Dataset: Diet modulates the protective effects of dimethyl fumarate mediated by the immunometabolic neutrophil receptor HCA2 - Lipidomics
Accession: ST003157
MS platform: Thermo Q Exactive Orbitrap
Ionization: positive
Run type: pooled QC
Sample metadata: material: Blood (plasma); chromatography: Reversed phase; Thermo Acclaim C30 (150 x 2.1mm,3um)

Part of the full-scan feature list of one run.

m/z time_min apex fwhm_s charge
892.686 20.02 1.2e6 24 -
837.693 20.02 9.3e5 15 1
987.811 20.02 8.0e5 14 -
913.777 20.02 5.3e5 14 -
1792.456 20.06 4.6e5 14 1
1717.426 20.06 4.2e5 15 -
1003.770 20.10 4.7e6 13 1
863.709 20.10 4.4e6 9 1
889.725 20.10 3.1e6 6 1
913.723 20.10 7.1e5 28 -
561.486 20.10 5.5e5 21 -
1049.898 20.10 4.6e5 40 -
1742.440 20.10 4.4e5 14 1
1768.450 20.10 4.4e5 18 -
1883.504 20.14 1.3e6 18 1
939.739 20.14 7.4e5 17 1
1833.492 20.17 5.0e6 9 -
943.712 20.17 4.1e6 12 1
926.797 20.17 3.5e6 12 -
908.769 20.17 3.3e6 9 1
934.783 20.17 3.1e6 17 1
964.806 20.17 2.4e6 9 1
1801.515 20.17 2.4e6 12 1
1827.534 20.17 2.1e6 9 1
1647.443 20.17 1.6e6 12 1
995.730 20.17 1.6e6 12 1
1775.504 20.17 1.4e6 9 1
841.667 20.17 1.4e6 9 1
1858.494 20.17 1.4e6 26 -
993.730 20.17 8.8e5 12 -
1131.701 20.17 7.1e5 7 -
803.709 20.17 7.0e5 12 -
1878.547 20.17 6.0e5 7 -
1075.913 20.17 5.9e5 14 -
1853.536 20.17 4.8e5 23 1
1652.391 20.21 5.1e6 9 1
1572.413 20.21 5.1e6 9 1
1597.426 20.21 4.6e6 9 1
1699.472 20.21 4.5e6 9 1
1725.486 20.21 3.2e6 15 1
1673.459 20.21 3.1e6 9 1
815.652 20.21 2.3e6 9 1
897.680 20.21 1.3e6 9 -
897.865 20.21 1.2e6 9 -
836.742 20.21 1.1e6 9 -
881.748 20.21 1.1e6 7 -
862.762 20.21 7.4e5 12 -
777.697 20.21 6.7e5 9 -
1751.503 20.25 3.2e6 13 1
1024.830 20.25 3.2e6 13 1
467.408 20.25 2.0e6 11 -
960.799 20.25 1.3e6 23 -
1029.782 20.25 5.4e5 28 -
829.727 20.30 2.6e6 11 1
1724.467 20.30 8.7e5 23 -
971.727 20.35 4.7e6 11 1
1108.705 20.35 2.2e6 11 -
961.698 20.35 1.4e6 11 1
1098.677 20.35 6.2e5 14 -
919.712 20.39 4.3e6 22 1
1834.505 20.39 3.7e6 14 1
914.789 20.39 3.6e6 14 1
1803.536 20.39 3.5e6 14 1
940.804 20.39 3.2e6 14 1
945.713 20.39 3.0e6 14 1
1829.548 20.39 3.0e6 11 1
1777.521 20.39 2.7e6 17 -
1107.702 20.39 1.7e6 11 -
874.865 20.39 1.4e6 14 -
1081.685 20.39 1.4e6 17 1
1775.447 20.39 1.0e6 11 -
1859.505 20.39 9.8e5 26 1
1175.690 20.39 9.2e5 14 -
935.681 20.39 8.8e5 11 -
1217.663 20.39 5.4e5 14 -
649.517 20.44 2.5e6 14 1
907.763 20.44 1.8e6 11 -
915.741 20.44 1.2e6 22 -
1149.674 20.44 1.1e6 14 -
990.822 20.44 6.0e5 24 -
782.722 20.48 4.7e6 17 1
936.799 20.48 3.3e6 33 1
813.693 20.48 2.4e6 14 -
787.677 20.48 1.4e6 11 -
1694.443 20.48 1.2e6 17 1
969.730 20.48 1.0e6 17 -
564.506 20.48 6.1e5 11 -
815.700 20.48 4.8e5 11 -
839.709 20.53 4.7e6 14 1
1005.787 20.53 2.9e6 11 -
1747.479 20.53 1.8e6 11 -
1720.459 20.53 1.6e6 11 1
561.487 20.53 1.4e6 11 -
941.756 20.53 9.0e5 11 -
1836.516 20.58 5.0e6 20 1
924.667 20.58 4.7e6 14 1
1806.551 20.58 3.5e6 19 -
1831.559 20.58 2.0e6 20 1
966.818 20.58 1.8e6 8 -
1077.928 20.58 1.8e6 25 1
997.742 20.58 1.2e6 11 -
981.784 20.62 2.9e6 31 -
1768.540 20.62 2.6e6 14 1
1026.847 20.62 2.3e6 17 -
962.814 20.62 1.2e6 22 1
812.772 20.67 3.9e6 8 -
1729.516 20.67 3.0e6 11 1
1629.481 20.67 2.7e6 11 -
1690.484 20.67 2.5e6 14 -
1703.505 20.67 1.9e6 8 -
890.793 20.67 1.5e6 11 -
1756.541 20.72 4.2e6 14 -
1807.564 20.72 3.8e6 19 1
1614.462 20.72 3.7e6 11 -
495.440 20.72 2.6e6 16 -
521.455 20.72 2.0e6 14 -
1051.913 20.72 1.6e6 22 1
917.756 20.72 1.4e6 25 -
843.814 20.72 1.1e6 11 -
947.725 20.76 4.8e6 14 1
895.716 20.76 4.3e6 11 1
1761.570 20.76 3.8e6 8 -
916.805 20.76 3.2e6 16 1
942.819 20.76 3.0e6 22 1
1813.519 20.76 2.9e6 22 1
651.533 20.76 1.9e6 28 1
1833.579 20.76 1.8e6 19 1
1083.708 20.76 1.6e6 11 -
869.699 20.76 1.3e6 17 -
886.859 20.76 9.6e5 17 -
1002.844 20.81 4.4e6 31 1
938.815 20.81 4.4e6 22 1
629.549 20.81 3.7e6 14 -
1028.860 20.81 1.1e6 22 -
627.533 20.85 5.0e6 22 1
921.729 20.85 2.8e6 14 1
973.740 20.85 2.4e6 14 1
982.790 20.85 1.7e6 28 -
1721.537 20.85 1.6e6 17 -
1840.549 20.85 1.5e6 11 -
563.503 20.90 4.1e6 14 -
589.518 20.90 3.4e6 14 -
815.710 20.90 2.7e6 11 -
909.790 20.90 2.4e6 17 -
537.487 20.90 1.9e6 25 1
1577.328 20.90 1.8e6 11 -
964.832 20.90 1.2e6 17 1
654.554 20.90 7.5e5 17 -
983.801 20.95 4.9e6 11 1
919.771 20.95 3.0e6 20 1
702.618 20.99 3.6e6 14 1
1004.861 20.99 2.9e6 17 1
754.727 20.99 2.8e6 11 -
1065.933 20.99 1.2e6 14 -
664.457 20.99 8.0e5 75 -
902.742 21.04 4.9e6 11 1
1552.323 21.04 4.1e6 8 1
902.910 21.04 4.1e6 11 1
940.830 21.04 3.8e6 25 1
918.821 21.09 4.8e6 8 1
897.730 21.09 4.8e6 11 1
1085.718 21.09 2.2e6 11 -
944.838 21.09 2.1e6 22 -
923.745 21.09 1.9e6 17 -
1818.564 21.09 1.9e6 17 -
975.759 21.09 1.8e6 17 1
911.799 21.09 1.1e6 14 -
1079.946 21.13 1.9e6 24 1
847.757 21.13 4.6e5 17 -
1549.382 21.18 5.1e6 14 1
1581.353 21.18 4.9e6 17 -
959.799 21.18 4.2e6 30 1
1260.143 21.18 2.7e6 11 -
896.775 21.23 3.8e6 13 1
273.257 21.23 3.5e6 11 -
340.796 21.23 3.0e6 11 -
313.288 21.23 3.0e6 11 1
259.241 21.23 2.8e6 36 -
341.047 21.23 2.8e6 11 -
591.535 21.23 2.2e6 13 1
299.273 21.23 2.0e6 8 -
1363.426 21.23 1.8e6 11 -
305.247 21.23 1.6e6 11 -
565.518 21.23 1.6e6 13 1
261.257 21.23 1.1e6 24 -
633.636 21.23 5.8e5 33 -
1347.180 21.27 4.3e6 11 1
895.771 21.27 4.0e6 16 -
2713.324 21.27 2.3e6 11 1
711.547 21.27 2.0e6 13 1
1006.880 21.27 1.8e6 24 1
1436.142 21.27 1.7e6 11 -
921.790 21.27 1.5e6 13 -
870.761 21.27 1.3e6 16 -
843.742 21.27 1.1e6 13 1
537.524 21.32 4.7e6 8 1
782.759 21.32 4.1e6 11 -
742.647 21.32 1.9e6 11 -
561.523 21.32 1.3e6 16 -
968.863 21.32 1.2e6 11 1
